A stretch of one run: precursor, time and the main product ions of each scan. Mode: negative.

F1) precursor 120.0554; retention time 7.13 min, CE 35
# weak [up to 15%]
50.8952 57.9215 61.9871 65.0133 79.0290 103.9190 105.0316
# strong [over 50%]
120.0555

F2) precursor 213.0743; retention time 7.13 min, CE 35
# weak [up to 15%]
63.9612 65.9684 66.9648 92.0493 93.0526 136.0427 137.0462 141.0005 142.0041 146.0967 147.0998 148.1122 149.1155 156.0115 157.0153
# medium [15 to 50%]
64.9690
# strong [over 50%]
213.0779

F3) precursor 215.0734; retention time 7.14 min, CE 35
# weak [up to 15%]
65.9570 81.9518 92.0492 93.0526 94.0367 96.9586 138.0385 139.0419 142.9963 143.0045 143.9997 144.0080 147.0998 148.9609 149.1154 153.1274 158.0070 159.0108 171.0191 172.0032 174.9404 175.0103 202.8333
# medium [15 to 50%]
66.9648
# strong [over 50%]
215.0735

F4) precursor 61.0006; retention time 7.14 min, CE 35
# strong [over 50%]
60.9918

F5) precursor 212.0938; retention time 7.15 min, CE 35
# weak [up to 15%]
93.0333 134.0272
# medium [15 to 50%]
63.9612 92.0493 136.0426 141.0005 146.0965 156.0116
# strong [over 50%]
64.9690 148.1122

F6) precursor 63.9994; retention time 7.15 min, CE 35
# weak [up to 15%]
51.9502
# strong [over 50%]
63.9994

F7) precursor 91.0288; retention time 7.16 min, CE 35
# weak [up to 15%]
59.0127 59.9661 64.0054 64.0181 65.0133 68.9781 70.0012 70.0417 75.9610
# medium [15 to 50%]
50.0024 74.9896
# strong [over 50%]
91.0290

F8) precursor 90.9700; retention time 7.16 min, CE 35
# weak [up to 15%]
53.8918 59.0126 59.9661 64.0055 64.0180 65.0133 75.9020 75.9609 75.9907
# medium [15 to 50%]
50.0024 74.9895
# strong [over 50%]
90.9701

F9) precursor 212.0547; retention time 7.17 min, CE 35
# weak [up to 15%]
93.0334 134.0271
# medium [15 to 50%]
63.9612 92.0493 136.0427 141.0005 146.0965 156.0115
# strong [over 50%]
64.9690 148.1122

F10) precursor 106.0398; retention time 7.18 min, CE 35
# weak [up to 15%]
59.9953 64.0180 65.0133 79.0290
# strong [over 50%]
106.0398

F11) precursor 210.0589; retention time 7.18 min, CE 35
# weak [up to 15%]
61.9870 63.9611 91.0414 92.0493 146.0963 183.0668
# medium [15 to 50%]
64.9690
# strong [over 50%]
141.0005 156.0115 210.0588

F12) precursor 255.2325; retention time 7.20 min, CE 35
# strong [over 50%]
255.2328

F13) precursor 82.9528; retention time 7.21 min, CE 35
# weak [up to 15%]
66.9580
# strong [over 50%]
82.9529

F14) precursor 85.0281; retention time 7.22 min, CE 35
# weak [up to 15%]
62.9573
# strong [over 50%]
68.9551 85.0282

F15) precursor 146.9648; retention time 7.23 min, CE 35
# strong [over 50%]
61.9871

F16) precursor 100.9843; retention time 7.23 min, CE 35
# weak [up to 15%]
75.8768
# medium [15 to 50%]
58.0285 60.9919 63.9025 64.0481 72.0829
# strong [over 50%]
56.9945 74.9924

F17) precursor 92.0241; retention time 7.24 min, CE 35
# weak [up to 15%]
50.0023 51.0058 75.9890
# strong [over 50%]
65.0133 92.0241

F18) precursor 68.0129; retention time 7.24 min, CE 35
# weak [up to 15%]
55.2609 57.3985 64.0196 64.0252 65.9972
# medium [15 to 50%]
50.0024
# strong [over 50%]
68.0129

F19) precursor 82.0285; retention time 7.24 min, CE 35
# weak [up to 15%]
59.0773 64.0181 65.9973 66.0085 72.0669 75.9301
# strong [over 50%]
82.0286

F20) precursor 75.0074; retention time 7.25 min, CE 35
# strong [over 50%]
59.9660

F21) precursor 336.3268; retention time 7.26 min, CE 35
# weak [up to 15%]
52.9594 58.0285 99.0631 101.1181 202.1546 208.7727 217.2391 217.2523 226.8479 234.2199 304.8114
# strong [over 50%]
336.3272

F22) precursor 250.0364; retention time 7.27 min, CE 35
# medium [15 to 50%]
97.8728 210.0741
# strong [over 50%]
166.0534

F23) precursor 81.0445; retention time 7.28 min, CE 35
# weak [up to 15%]
63.9321 64.0180
# medium [15 to 50%]
65.0133
# strong [over 50%]
81.0445

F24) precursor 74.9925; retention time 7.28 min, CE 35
# weak [up to 15%]
59.9660 68.8804
# strong [over 50%]
74.9925

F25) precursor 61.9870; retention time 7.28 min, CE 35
# medium [15 to 50%]
61.9951
# strong [over 50%]
61.9871

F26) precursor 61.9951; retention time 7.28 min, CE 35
# medium [15 to 50%]
61.9951
# strong [over 50%]
61.9871

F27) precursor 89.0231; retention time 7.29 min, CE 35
# weak [up to 15%]
71.0126 87.0075
# strong [over 50%]
89.0232

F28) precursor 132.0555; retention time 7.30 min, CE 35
# weak [up to 15%]
64.0179 65.0133 75.8974 75.9565 77.0133 87.0122 93.0000 98.9136 121.0155
# medium [15 to 50%]
81.0446 105.0446
# strong [over 50%]
67.0289 91.0289 132.0556

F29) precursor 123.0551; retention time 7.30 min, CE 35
# weak [up to 15%]
59.9841 63.9272 64.0179 94.9798
# medium [15 to 50%]
56.9945 58.0287 82.0286
# strong [over 50%]
81.0446 123.0552

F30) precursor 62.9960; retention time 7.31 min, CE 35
# strong [over 50%]
62.9961

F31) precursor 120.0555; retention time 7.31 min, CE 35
# weak [up to 15%]
56.9751 61.9871 65.0133 71.9555 72.0387 79.0290
# strong [over 50%]
120.0556

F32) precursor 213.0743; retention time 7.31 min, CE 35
# weak [up to 15%]
63.9612 65.9684 66.9648 92.0494 93.0527 94.0367 134.0272 136.0428 137.0463 141.0005 142.0041 146.0966 147.0999 148.1123 149.1155 156.0115 157.0153
# medium [15 to 50%]
64.9690
# strong [over 50%]
213.0780

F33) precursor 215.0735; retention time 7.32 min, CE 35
# weak [up to 15%]
64.9690 65.9570 82.0397 92.0491 93.0526 96.9588 114.9351 132.9833 138.0386 139.0417 142.9964 143.9997 144.0078 147.0997 148.9245 148.9606 149.1154 153.1272 158.0073 159.0108 171.0191 172.0033 174.9401 175.0102
# medium [15 to 50%]
66.9648
# strong [over 50%]
215.0734

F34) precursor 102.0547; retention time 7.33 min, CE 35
# weak [up to 15%]
61.9855 62.8907 69.9757 75.8724 75.9935
# medium [15 to 50%]
61.9871
# strong [over 50%]
73.0283 102.0549

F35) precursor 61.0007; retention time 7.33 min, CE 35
# strong [over 50%]
60.9918

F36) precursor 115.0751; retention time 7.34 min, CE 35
# weak [up to 15%]
68.0085 71.0125 72.9965
# medium [15 to 50%]
59.0125 71.0489 73.0395 74.9925
# strong [over 50%]
115.0752

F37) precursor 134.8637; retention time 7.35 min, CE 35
# weak [up to 15%]
63.9484 63.9692 65.0132 66.0086 90.1128 92.0242 93.0331 112.0620
# strong [over 50%]
134.8642

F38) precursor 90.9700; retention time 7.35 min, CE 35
# weak [up to 15%]
59.0126 59.9660 64.0180 64.9449 75.9610
# medium [15 to 50%]
50.0024 74.9895
# strong [over 50%]
90.9701

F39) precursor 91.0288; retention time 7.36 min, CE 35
# weak [up to 15%]
58.9145 59.0125 59.9660 63.9127 63.9877 64.0180 65.0133 75.9609
# medium [15 to 50%]
50.0024 74.9895
# strong [over 50%]
91.0289

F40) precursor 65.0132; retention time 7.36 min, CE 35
# weak [up to 15%]
62.9627
# strong [over 50%]
65.0133

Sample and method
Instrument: Q Exactive
Method: HILIC negative mode DDA
Time: 48 hours
Dose: 90 nM
Material: marine particulate matter on filter
Latitude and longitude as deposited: 48.15 N, 123.01 W
Setting: Puget Sound seawater, 8 m depth, summer
Treatment: 13C7,15N-labelled homarine
Title: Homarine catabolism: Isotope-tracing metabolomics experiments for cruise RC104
